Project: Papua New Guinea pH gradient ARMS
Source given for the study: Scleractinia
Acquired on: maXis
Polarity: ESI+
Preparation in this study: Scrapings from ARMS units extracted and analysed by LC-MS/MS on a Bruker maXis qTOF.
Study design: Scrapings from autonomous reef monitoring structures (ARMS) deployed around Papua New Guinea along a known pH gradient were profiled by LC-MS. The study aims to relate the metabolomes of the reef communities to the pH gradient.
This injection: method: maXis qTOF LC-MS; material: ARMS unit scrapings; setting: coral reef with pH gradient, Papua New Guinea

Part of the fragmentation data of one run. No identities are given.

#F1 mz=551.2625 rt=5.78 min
133.0302 → 11
143.0836 → 10
149.0216 → 11
150.1388 → 10
178.9805 → 11
241.0639 → 12
248.9978 → 14
249.1535 → 11
282.9055 → 10
313.2323 → 13
322.2679 → 13
325.2315 → 100
326.2391 → 16
341.0587 → 11
348.2674 → 12
436.2694 → 12
450.1121 → 12
471.2943 → 13
509.3273 → 10
522.2949 → 10
524.9135 → 10
532.2849 → 12

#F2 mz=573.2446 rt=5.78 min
96.0452 → 51
121.1032 → 69
138.0672 → 65
184.0750 → 61
197.0879 → 64
198.9671 → 53
208.1092 → 80
224.1608 → 55
270.9806 → 100
293.0575 → 68
293.1223 → 64
306.0705 → 52
311.2664 → 76
316.9239 → 55
335.1489 → 49
372.7621 → 60
437.2136 → 54
448.0834 → 49
471.1733 → 53
518.2276 → 54
519.2656 → 60
571.2535 → 62

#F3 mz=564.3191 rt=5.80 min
104.1081 → 25
109.0973 → 5
121.0681 → 5
129.0525 → 5
134.0950 → 5
146.9810 → 22
160.1120 → 6
187.1497 → 5
226.9495 → 6
235.1259 → 6
309.1037 → 6
379.1717 → 5
381.2372 → 12
392.3008 → 6
433.1655 → 5
461.2017 → 7
489.7650 → 6
497.2589 → 6
505.2342 → 100
505.3286 → 6
506.2335 → 20
507.2408 → 10

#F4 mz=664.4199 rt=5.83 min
97.1031 → 35
146.0673 → 45
167.1015 → 30
289.1352 → 31
289.9988 → 28
291.0979 → 31
302.9825 → 34
387.2316 → 28
389.1609 → 36
453.2116 → 28
499.3335 → 94
500.3340 → 27
513.2866 → 27
538.2468 → 28
561.3517 → 49
564.2485 → 31
602.4036 → 100
603.4088 → 59
604.4083 → 53
618.1611 → 39
620.4492 → 30
621.2725 → 32

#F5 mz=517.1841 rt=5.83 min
104.1076 → 66
105.0670 → 35
109.0992 → 32
122.0224 → 38
123.0468 → 35
150.1337 → 38
165.1316 → 37
173.0894 → 35
184.0708 → 98
221.1107 → 34
265.1305 → 32
303.1661 → 46
306.1571 → 38
352.2448 → 40
423.1171 → 43
427.2495 → 36
429.2552 → 47
430.2693 → 56
457.2334 → 100
458.2544 → 79
461.2760 → 34
501.2693 → 34

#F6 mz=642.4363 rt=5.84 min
104.0710 → 43
105.0728 → 16
135.1204 → 11
167.0698 → 16
311.2000 → 11
333.1681 → 12
408.3073 → 9
425.3053 → 9
443.3062 → 13
467.3159 → 14
485.3274 → 26
486.3238 → 9
503.3336 → 32
504.3470 → 26
521.3521 → 15
588.3811 → 10
606.4014 → 74
607.4065 → 36
624.4116 → 100
625.4146 → 24
626.4201 → 11
642.4277 → 13

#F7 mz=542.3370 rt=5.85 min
104.1101 → 25
130.0878 → 16
135.0763 → 15
161.1335 → 15
165.0961 → 14
184.0717 → 100
185.0701 → 17
187.1470 → 16
194.9619 → 15
200.9484 → 14
225.1539 → 16
249.1472 → 16
343.1240 → 15
367.1808 → 18
409.8491 → 23
421.2327 → 17
429.2024 → 17
437.2511 → 14
480.3065 → 15
512.8547 → 16
524.3118 → 30
525.3092 → 15

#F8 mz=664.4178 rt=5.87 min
133.0991 → 62
149.0994 → 55
158.9809 → 58
189.0989 → 59
276.1399 → 75
280.2740 → 62
286.9943 → 51
287.1258 → 63
305.2009 → 52
337.1633 → 55
367.2077 → 51
373.9082 → 60
388.1965 → 71
445.2025 → 51
465.1492 → 66
491.1846 → 53
492.7915 → 51
499.3380 → 100
523.2736 → 64
573.2487 → 56
619.2545 → 57
624.2239 → 52

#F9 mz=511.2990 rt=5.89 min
91.0620 → 79
105.0671 → 87
156.0408 → 89
159.1150 → 71
189.0904 → 66
203.0980 → 66
224.1137 → 86
231.1729 → 90
241.1872 → 60
253.0005 → 67
280.1640 → 71
281.1807 → 65
349.2324 → 71
350.1825 → 71
359.1212 → 100
369.1318 → 75
411.2641 → 72
425.3515 → 79
508.2898 → 69
509.2487 → 85
509.3223 → 84
509.3738 → 70

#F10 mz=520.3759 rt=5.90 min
125.0907 → 76
133.1035 → 64
172.1195 → 64
185.0753 → 83
192.1514 → 63
207.1426 → 82
230.9151 → 64
236.1553 → 72
247.2563 → 71
283.1665 → 89
284.0949 → 74
319.9993 → 65
321.0968 → 63
337.1116 → 92
351.2447 → 79
382.6790 → 72
406.1102 → 67
417.2144 → 65
430.1756 → 76
439.9891 → 74
468.1968 → 83
477.1273 → 100

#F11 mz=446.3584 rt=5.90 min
111.0767 → 9
123.0800 → 14
132.1043 → 10
144.1029 → 18
149.0919 → 10
159.1212 → 10
177.0022 → 8
191.0742 → 8
201.0865 → 8
211.2070 → 12
236.1470 → 100
237.1527 → 28
240.1295 → 9
264.1174 → 10
285.2373 → 11
327.1233 → 9
367.1194 → 9
381.2204 → 10
394.1633 → 11
411.2076 → 10
428.3354 → 15
432.8919 → 9

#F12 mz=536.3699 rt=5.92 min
104.1051 → 100
132.1009 → 70
136.1100 → 56
142.0879 → 65
213.0130 → 63
229.0894 → 68
230.9033 → 52
239.1224 → 69
241.1764 → 75
262.9192 → 60
277.1850 → 51
301.1638 → 52
307.1231 → 52
320.0069 → 55
320.1315 → 51
320.9047 → 51
339.1652 → 61
410.2241 → 54
435.1794 → 65
450.4164 → 52
456.0940 → 67
477.2497 → 54

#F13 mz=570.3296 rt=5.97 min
134.0858 → 14
158.9581 → 17
170.0474 → 13
214.0130 → 17
300.9078 → 15
385.2774 → 47
451.1848 → 14
454.8659 → 14
455.1588 → 13
476.1888 → 14
492.2740 → 15
501.2965 → 14
503.8307 → 18
508.2488 → 13
561.3076 → 13
561.3431 → 17
561.8264 → 15
567.3254 → 28
568.2970 → 17
568.3400 → 25
568.4013 → 13
570.3227 → 100

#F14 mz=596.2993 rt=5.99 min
107.0847 → 43
134.0925 → 41
151.1058 → 37
157.0974 → 48
158.9629 → 39
159.1147 → 39
165.0895 → 37
175.1096 → 42
209.1235 → 38
211.1459 → 36
213.1228 → 41
217.1541 → 37
249.1561 → 36
267.1778 → 56
311.1956 → 37
311.2412 → 40
364.2301 → 42
378.8765 → 40
426.8382 → 37
507.3456 → 100
578.2869 → 37
594.2594 → 53

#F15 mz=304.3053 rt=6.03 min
91.0557 → 39
92.0542 → 11
101.9509 → 12
105.0669 → 9
111.9676 → 8
117.0614 → 8
133.0665 → 10
142.0685 → 11
159.0782 → 10
174.0908 → 11
175.0401 → 10
180.9476 → 9
181.0307 → 9
184.0729 → 14
196.0745 → 12
209.0428 → 8
212.2347 → 100
213.2403 → 17
214.2414 → 9
229.0314 → 10
247.1151 → 9
252.9431 → 12

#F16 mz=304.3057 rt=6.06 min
91.0542 → 33
97.9689 → 16
104.1071 → 46
105.0697 → 22
112.9896 → 45
118.9192 → 20
131.0836 → 23
136.9294 → 30
154.9437 → 24
162.9478 → 31
166.0611 → 31
180.9574 → 19
181.0253 → 19
181.0574 → 17
184.0718 → 100
186.9788 → 16
210.9637 → 25
212.2351 → 84
213.2396 → 22
215.0504 → 16
220.1290 → 16
227.1438 → 17

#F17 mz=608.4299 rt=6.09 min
117.0703 → 18
130.0857 → 94
167.0683 → 15
200.9511 → 16
262.9383 → 14
285.0989 → 16
293.0472 → 14
293.2092 → 16
333.2459 → 16
346.1461 → 14
349.1183 → 14
352.2602 → 16
378.2537 → 22
381.3100 → 15
462.3373 → 15
528.3066 → 15
539.3007 → 14
547.3400 → 14
572.4003 → 17
590.4068 → 100
591.4033 → 45
592.4116 → 18

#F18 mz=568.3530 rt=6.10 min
104.1058 → 23
105.1125 → 7
146.9800 → 5
184.0712 → 100
185.0730 → 10
199.1404 → 6
211.1599 → 7
212.0864 → 5
220.9356 → 6
255.1410 → 5
287.1076 → 7
322.8778 → 6
332.1520 → 5
387.2934 → 5
507.2426 → 7
508.2627 → 6
520.2798 → 5
529.2049 → 7
550.3553 → 6
561.2256 → 6
566.3039 → 5
568.3535 → 15

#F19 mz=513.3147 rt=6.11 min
95.0818 → 44
104.1065 → 53
123.1171 → 56
131.0880 → 56
139.9485 → 43
161.0520 → 62
184.0685 → 100
191.0984 → 45
198.9684 → 42
218.1901 → 53
251.1008 → 53
264.7379 → 56
277.0933 → 40
288.9179 → 42
302.1060 → 48
318.0326 → 45
319.1338 → 47
347.1675 → 50
365.2179 → 44
395.2098 → 41
488.1392 → 54
511.2764 → 53

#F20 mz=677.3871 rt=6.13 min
151.1326 → 63
226.9520 → 71
266.1846 → 68
290.2223 → 67
295.2004 → 71
317.1996 → 74
327.1336 → 63
344.2374 → 67
351.1547 → 74
399.8412 → 83
411.8570 → 63
414.2191 → 70
446.3021 → 76
474.8644 → 65
515.3147 → 78
531.3749 → 62
533.3692 → 63
552.1265 → 71
571.2362 → 67
592.2960 → 74
620.5331 → 71
675.3901 → 100

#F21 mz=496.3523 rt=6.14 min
86.0970 → 20
104.1089 → 14
105.1057 → 13
119.0790 → 12
133.0620 → 12
147.1178 → 14
153.0889 → 13
167.1005 → 12
173.1285 → 16
184.0720 → 100
219.1322 → 15
236.1458 → 13
274.9182 → 12
301.1007 → 12
317.1445 → 13
330.9097 → 13
359.2527 → 12
369.1963 → 18
376.2583 → 14
383.8317 → 15
407.2725 → 20
437.1959 → 13

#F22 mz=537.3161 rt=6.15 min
104.1074 → 100
117.0662 → 37
132.1016 → 70
146.1185 → 44
180.0977 → 38
182.0880 → 44
198.1274 → 74
198.9422 → 36
219.1861 → 47
266.1726 → 45
269.2433 → 40
270.2108 → 42
277.0849 → 42
295.2050 → 46
310.1724 → 42
313.1483 → 43
326.1853 → 37
340.1943 → 39
362.9377 → 38
376.8662 → 59
386.1273 → 50
517.1281 → 47

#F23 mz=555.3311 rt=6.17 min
177.0285 → 3
233.0910 → 25
234.0917 → 4
251.1021 → 4
289.1531 → 100
290.1562 → 10
307.1658 → 8

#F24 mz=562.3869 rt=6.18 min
104.1082 → 100
123.1178 → 35
132.1048 → 35
158.9583 → 26
178.1031 → 25
185.0729 → 23
233.1042 → 24
246.0409 → 26
259.9459 → 24
267.1702 → 26
279.9144 → 31
288.9228 → 39
293.1668 → 26
295.2226 → 24
315.1163 → 28
335.1455 → 30
355.2215 → 22
468.2665 → 24
501.2819 → 23
513.2925 → 29
518.2190 → 24
546.4099 → 25

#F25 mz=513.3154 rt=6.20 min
119.0816 → 45
127.0462 → 49
171.0640 → 41
177.1228 → 54
185.0161 → 51
185.0413 → 100
194.0573 → 49
226.9498 → 43
237.1110 → 42
261.9714 → 47
268.1406 → 51
288.9634 → 43
291.1802 → 51
324.3080 → 70
334.8214 → 43
335.2039 → 42
372.2555 → 45
388.6557 → 50
434.2106 → 46
453.2892 → 45
494.3349 → 50
495.2911 → 45

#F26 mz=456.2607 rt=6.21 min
119.0452 → 21
121.0661 → 18
127.0305 → 23
133.1027 → 21
153.0993 → 18
155.0241 → 31
157.0238 → 38
164.0719 → 31
165.0689 → 20
182.0338 → 23
183.0200 → 63
183.0883 → 18
200.0458 → 54
201.0307 → 29
207.1717 → 26
218.0575 → 100
220.0572 → 28
236.1468 → 27
336.2031 → 18
352.2234 → 19
424.2162 → 37
424.2420 → 23

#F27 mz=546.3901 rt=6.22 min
104.1041 → 29
144.1063 → 14
184.0718 → 100
185.0642 → 14
186.2058 → 14
194.9225 → 17
217.1041 → 17
220.9241 → 16
236.1471 → 31
237.1500 → 15
307.2024 → 14
324.9128 → 19
357.2449 → 15
363.2851 → 17
410.0132 → 14
416.2062 → 14
441.2897 → 23
442.3009 → 14
465.3539 → 18
539.9145 → 16
544.2994 → 14
544.3919 → 20

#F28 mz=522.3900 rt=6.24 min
97.0659 → 13
100.1089 → 10
121.0944 → 11
126.0206 → 11
135.1193 → 14
184.0718 → 100
185.0740 → 11
196.0861 → 13
199.1496 → 12
216.9755 → 15
236.1457 → 30
240.0987 → 11
258.1677 → 12
275.1926 → 11
289.1524 → 11
299.1394 → 14
320.8152 → 11
339.2910 → 16
351.2485 → 12
405.1763 → 16
437.3423 → 11
480.2887 → 11

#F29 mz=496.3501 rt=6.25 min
104.1063 → 25
144.1018 → 7
158.9641 → 8
159.0836 → 8
166.0589 → 8
184.0717 → 100
185.0756 → 9
189.9562 → 9
199.0316 → 8
240.1573 → 7
255.1197 → 7
256.1156 → 8
258.1081 → 12
262.1449 → 7
294.1791 → 9
313.2637 → 13
334.1220 → 9
370.2224 → 7
408.2772 → 8
431.1505 → 7
481.2487 → 8
494.3667 → 8

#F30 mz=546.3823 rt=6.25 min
104.1075 → 31
133.1036 → 13
146.9818 → 29
149.1311 → 11
163.1557 → 12
166.0589 → 12
184.0707 → 100
185.0699 → 13
213.0040 → 12
223.0358 → 12
256.0806 → 13
258.1147 → 12
303.1180 → 13
339.2896 → 24
365.2990 → 12
405.2605 → 18
446.0674 → 12
485.2671 → 14
518.2318 → 11
528.3248 → 15
544.3780 → 12
546.3800 → 84

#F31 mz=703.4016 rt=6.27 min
288.9296 → 45
288.9635 → 48
289.1471 → 46
328.2264 → 48
341.1476 → 52
346.8876 → 40
357.1296 → 41
370.2040 → 67
396.2252 → 40
421.2332 → 56
428.8855 → 40
434.2084 → 40
462.2696 → 47
476.3013 → 44
539.1491 → 49
577.2874 → 40
624.2642 → 77
638.0738 → 39
642.3894 → 44
655.4592 → 52
661.2908 → 54
701.4315 → 100

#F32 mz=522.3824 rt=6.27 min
109.0662 → 11
140.1376 → 11
154.0908 → 11
184.0724 → 100
221.1025 → 12
236.1486 → 15
247.2349 → 13
258.1151 → 11
281.1097 → 10
292.1966 → 12
306.1545 → 11
316.1595 → 11
319.1639 → 11
319.2315 → 14
336.8603 → 11
339.2874 → 12
392.1634 → 11
417.1991 → 12
452.1967 → 11
504.3800 → 11
519.2935 → 11
522.3790 → 85

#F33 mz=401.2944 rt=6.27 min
115.0850 → 69
117.0662 → 57
123.1147 → 66
131.0841 → 59
143.0861 → 55
147.1183 → 56
169.0630 → 65
176.9391 → 66
184.0456 → 73
199.0994 → 71
199.1471 → 70
200.1088 → 70
209.0811 → 67
219.0947 → 73
220.0620 → 73
241.0746 → 65
251.1242 → 64
263.1453 → 59
276.8993 → 59
331.1933 → 59
339.1680 → 100
360.1713 → 65

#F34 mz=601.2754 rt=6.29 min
119.0880 → 49
125.1398 → 57
158.9582 → 52
169.9852 → 53
198.9840 → 46
199.1384 → 50
211.1463 → 59
216.1497 → 51
262.9286 → 68
315.1937 → 52
330.9029 → 45
333.2387 → 51
334.2131 → 50
338.1102 → 50
339.2085 → 100
345.0193 → 45
374.2467 → 49
376.2398 → 53
418.9753 → 58
443.3899 → 46
508.3754 → 48
571.4104 → 47

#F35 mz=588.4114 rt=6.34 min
102.0518 → 42
104.1026 → 45
168.9362 → 47
219.2096 → 45
263.1452 → 54
269.2138 → 50
289.1631 → 52
299.9666 → 54
307.2628 → 51
321.9468 → 82
338.1729 → 48
378.1382 → 52
396.1105 → 44
401.2327 → 45
433.3069 → 43
438.0759 → 43
465.3513 → 43
468.2753 → 43
483.1988 → 64
492.7873 → 50
533.2645 → 100
539.2461 → 44

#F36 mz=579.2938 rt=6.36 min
115.0352 → 3
212.9774 → 7
230.9924 → 10
249.0043 → 16
341.0527 → 8
342.0521 → 5
353.2671 → 100
354.2694 → 26
355.2714 → 3
395.2756 → 9
481.3145 → 4
579.2900 → 7

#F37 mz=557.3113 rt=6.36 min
93.0692 → 7
95.0897 → 6
109.0995 → 14
117.0857 → 6
123.1186 → 14
137.1387 → 6
151.1478 → 6
165.1610 → 6
169.2004 → 7
171.1762 → 6
184.0726 → 6
191.0006 → 10
221.2236 → 9
239.2353 → 83
240.2402 → 18
255.8266 → 6
257.2469 → 20
297.1438 → 5
313.2735 → 100
314.2796 → 36
315.2812 → 10
331.2888 → 8

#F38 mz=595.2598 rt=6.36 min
112.9982 → 37
177.0081 → 41
182.9960 → 49
184.0647 → 40
194.1213 → 38
221.0702 → 38
264.9739 → 67
265.9700 → 40
282.9759 → 78
289.9186 → 37
291.0923 → 37
300.9970 → 49
313.2082 → 47
351.1202 → 68
357.0089 → 100
369.2332 → 61
380.0801 → 38
387.2386 → 45
533.2692 → 51
534.2579 → 45
535.2369 → 38
593.2679 → 48

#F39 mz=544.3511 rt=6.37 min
104.1070 → 52
129.9860 → 13
146.9796 → 22
148.0009 → 15
172.1148 → 14
184.0720 → 26
219.1009 → 13
255.1522 → 18
258.1109 → 13
262.9196 → 15
313.2683 → 13
406.2198 → 13
419.1123 → 16
423.1393 → 17
441.3005 → 13
480.1419 → 14
485.2641 → 100
486.2711 → 23
487.2763 → 13
489.2995 → 13
542.2040 → 14
542.3747 → 16

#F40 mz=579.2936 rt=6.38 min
149.0174 → 3
212.9863 → 3
230.9956 → 9
249.0025 → 11
269.0311 → 3
341.0482 → 11
353.2657 → 100
353.3294 → 4
354.2670 → 14
355.2769 → 3
395.2836 → 4
481.3243 → 4
482.3228 → 3

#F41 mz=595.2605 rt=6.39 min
98.9753 → 48
107.9634 → 40
154.9963 → 41
184.0755 → 45
221.0936 → 42
253.0801 → 61
264.9659 → 100
282.9759 → 81
288.9661 → 40
295.1982 → 39
307.9017 → 50
347.2177 → 42
357.0359 → 43
357.1448 → 50
375.0524 → 39
410.7728 → 48
440.2323 → 42
467.2022 → 39
487.2146 → 45
577.2588 → 46
579.2640 → 54
593.2995 → 60

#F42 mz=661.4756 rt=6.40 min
157.0651 → 76
223.1823 → 26
241.1897 → 16
251.1658 → 24
279.1886 → 15
325.1921 → 14
339.2089 → 15
365.2262 → 45
366.2291 → 16
378.9963 → 21
397.0214 → 14
397.2543 → 58
429.2716 → 17
443.2724 → 13
565.3815 → 100
566.3821 → 55
597.4077 → 35
598.4125 → 19
617.2234 → 20
629.4247 → 29
630.4400 → 32
631.4332 → 19

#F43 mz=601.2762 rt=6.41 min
98.9771 → 66
118.0672 → 62
135.1109 → 71
185.0708 → 58
194.9396 → 63
283.9038 → 69
306.0042 → 70
320.2024 → 78
335.1428 → 60
347.2304 → 65
397.0174 → 70
449.2509 → 84
466.3385 → 59
485.1160 → 79
495.2858 → 76
518.1412 → 60
521.3081 → 66
576.6314 → 81
581.3052 → 60
584.7026 → 87
586.3249 → 60
599.2834 → 100

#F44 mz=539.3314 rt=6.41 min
129.9924 → 15
133.1013 → 17
161.1309 → 15
163.0591 → 16
173.1288 → 16
175.1458 → 15
198.9642 → 17
200.9511 → 16
214.9837 → 15
217.9411 → 14
263.2158 → 17
269.2246 → 24
289.1457 → 20
294.1623 → 19
294.1876 → 16
327.0298 → 14
337.1995 → 16
339.1832 → 14
405.1203 → 16
495.1131 → 16
537.3386 → 15
539.3239 → 100

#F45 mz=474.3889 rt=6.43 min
100.1089 → 24
117.9073 → 23
121.0988 → 27
130.0855 → 31
144.1040 → 31
164.9145 → 24
173.1263 → 24
203.0585 → 31
211.0566 → 26
232.0416 → 25
236.1460 → 100
263.1255 → 31
352.1407 → 28
368.1462 → 25
369.3730 → 30
380.8516 → 30
387.1452 → 29
388.1505 → 24
406.1586 → 24
410.1310 → 24
442.4098 → 25
472.2911 → 31

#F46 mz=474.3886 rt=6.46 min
123.0427 → 7
127.1157 → 7
135.1227 → 7
145.0472 → 7
162.1122 → 7
200.1341 → 6
215.1504 → 6
222.9737 → 6
236.1471 → 100
237.1497 → 21
257.2448 → 6
265.1120 → 6
267.1149 → 6
267.1897 → 7
285.1060 → 6
313.2678 → 9
351.1521 → 7
397.2798 → 6
426.2310 → 6
456.3714 → 18
457.2552 → 6
472.1938 → 6

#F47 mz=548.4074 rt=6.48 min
104.1107 → 77
123.0780 → 66
144.0972 → 56
168.0114 → 49
184.0681 → 100
237.1477 → 48
244.1434 → 51
260.0935 → 50
263.1129 → 49
263.1581 → 57
314.2725 → 61
319.1780 → 51
350.0710 → 45
358.1834 → 59
366.1636 → 45
457.2638 → 52
487.3165 → 48
491.2720 → 55
493.2379 → 49
510.3298 → 46
544.2023 → 57
546.3477 → 46

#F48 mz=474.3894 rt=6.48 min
125.0553 → 11
144.0948 → 10
155.0656 → 14
158.9558 → 13
161.1286 → 13
200.1256 → 11
200.9542 → 10
207.1688 → 12
223.9614 → 11
236.1458 → 100
269.0733 → 11
274.1474 → 11
297.2188 → 11
301.1673 → 10
313.1833 → 11
344.2201 → 11
353.1614 → 11
400.2923 → 11
417.3005 → 11
423.1591 → 11
456.3684 → 32
458.2005 → 13

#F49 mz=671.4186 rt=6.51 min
216.1011 → 100
247.0595 → 15
262.9294 → 13
267.1570 → 13
268.0099 → 13
330.9128 → 13
340.1004 → 15
359.1858 → 14
359.2273 → 14
360.1785 → 15
379.1912 → 13
415.2456 → 24
422.8273 → 13
433.2693 → 15
456.3088 → 43
477.8628 → 16
504.2378 → 14
552.1233 → 13
569.2766 → 15
667.3791 → 17
669.3632 → 14
669.4075 → 20

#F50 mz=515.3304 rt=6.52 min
104.1026 → 69
157.0995 → 62
158.9557 → 66
173.0793 → 61
203.0513 → 76
221.0343 → 45
227.0846 → 50
250.1537 → 61
315.1729 → 53
317.8922 → 48
334.8978 → 50
339.2130 → 50
344.8776 → 78
363.2105 → 61
373.1237 → 64
383.1587 → 49
391.2888 → 57
399.2100 → 64
411.1868 → 58
512.3911 → 56
513.2903 → 100
513.3259 → 75

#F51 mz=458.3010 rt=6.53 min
107.0904 → 9
119.0860 → 11
130.0811 → 11
131.0932 → 11
154.9368 → 11
157.0995 → 16
167.0377 → 14
177.0900 → 9
194.9287 → 11
224.1044 → 10
230.0001 → 9
234.9553 → 11
309.1460 → 11
342.0008 → 10
361.8842 → 9
397.9902 → 11
398.2661 → 100
399.2710 → 63
413.3096 → 9
443.3275 → 13
448.8340 → 10
453.2382 → 10

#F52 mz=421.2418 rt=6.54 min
129.9836 → 10
135.1171 → 11
146.9809 → 80
187.0710 → 10
193.0881 → 11
199.0853 → 11
200.9937 → 10
202.1607 → 11
203.0444 → 17
203.1013 → 10
204.0440 → 9
221.0521 → 100
222.0578 → 17
241.0436 → 10
242.9198 → 11
247.0659 → 11
277.1145 → 10
321.1433 → 71
333.1699 → 15
339.1910 → 9
347.2620 → 9
364.1935 → 9

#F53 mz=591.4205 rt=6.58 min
131.0909 → 71
249.1129 → 92
297.0199 → 82
305.9212 → 66
308.7437 → 71
319.1070 → 70
348.2195 → 81
361.2901 → 78
363.1802 → 64
367.2825 → 63
376.2365 → 64
382.7186 → 100
433.2158 → 71
440.8800 → 66
470.2584 → 84
472.7692 → 67
526.2509 → 75
535.2938 → 78
552.1892 → 67
553.3543 → 69
562.4078 → 79
589.3929 → 70

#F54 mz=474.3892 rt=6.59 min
133.1013 → 7
183.0585 → 8
200.1244 → 7
221.0400 → 8
231.1270 → 11
233.1282 → 8
236.1485 → 100
236.9758 → 7
237.1492 → 13
239.2268 → 7
278.9859 → 7
302.9206 → 7
313.2956 → 9
314.2686 → 7
355.9716 → 9
358.9895 → 7
409.2150 → 7
412.3993 → 7
456.3713 → 18
457.3724 → 11
459.3083 → 7
460.3838 → 7

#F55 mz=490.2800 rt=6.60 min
109.1035 → 28
159.0836 → 28
194.1956 → 31
197.1605 → 31
206.9051 → 31
213.1784 → 36
220.9268 → 35
236.1860 → 40
257.2444 → 30
267.1601 → 32
275.1996 → 28
313.2683 → 100
314.2651 → 28
321.2504 → 39
365.2763 → 29
401.3159 → 28
408.1996 → 30
421.1590 → 30
446.2442 → 28
454.2932 → 78
474.4215 → 30
488.4034 → 45

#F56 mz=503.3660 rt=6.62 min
104.1124 → 64
120.9672 → 46
139.1119 → 46
145.1091 → 51
162.1098 → 45
172.1036 → 60
176.1531 → 66
234.1560 → 56
236.1529 → 100
255.1225 → 50
268.0354 → 54
283.1996 → 47
316.2328 → 50
352.0840 → 48
399.2526 → 62
402.2071 → 67
444.2301 → 46
461.2417 → 50
463.2827 → 46
465.0965 → 46
482.3751 → 46
500.3923 → 78

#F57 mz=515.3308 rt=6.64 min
104.1107 → 53
118.0846 → 50
121.0638 → 66
142.9421 → 56
146.9831 → 42
156.0361 → 47
185.0369 → 52
195.1037 → 53
252.1447 → 100
314.9007 → 45
325.1649 → 53
341.1988 → 56
342.1663 → 50
382.9131 → 75
413.2042 → 43
426.3418 → 45
435.2726 → 47
449.3146 → 45
454.3912 → 44
459.2818 → 55
464.1925 → 45
485.2042 → 43

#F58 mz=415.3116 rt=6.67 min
107.0906 → 75
109.0789 → 70
130.9978 → 84
156.0415 → 90
164.9918 → 98
167.0730 → 69
184.0486 → 64
184.1269 → 97
195.0431 → 82
214.1129 → 67
222.1517 → 63
225.1310 → 72
227.1331 → 72
241.1523 → 67
274.1776 → 73
287.1703 → 72
297.2720 → 78
301.2129 → 100
321.1373 → 69
329.1796 → 72
345.1764 → 70
371.1588 → 67

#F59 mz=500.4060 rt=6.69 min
109.0995 → 6
112.9970 → 6
131.0682 → 9
144.1033 → 14
153.0525 → 6
156.0959 → 6
162.1144 → 6
165.1652 → 8
177.0847 → 6
226.9488 → 8
236.1487 → 100
237.1491 → 12
272.9559 → 6
285.1498 → 6
324.2901 → 10
339.2878 → 7
365.2237 → 6
371.1850 → 6
419.1811 → 9
432.2719 → 6
482.3862 → 14
483.3935 → 12

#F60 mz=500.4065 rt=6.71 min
105.0731 → 8
133.0997 → 9
144.1011 → 16
158.9691 → 11
192.0986 → 10
211.1516 → 10
213.0623 → 10
216.1843 → 9
226.1401 → 10
227.1768 → 10
236.1485 → 100
237.1482 → 17
244.1099 → 18
245.1418 → 10
269.2194 → 8
295.1046 → 8
327.2948 → 9
450.2659 → 9
476.1663 → 8
482.3872 → 22
482.4329 → 9
483.3842 → 9
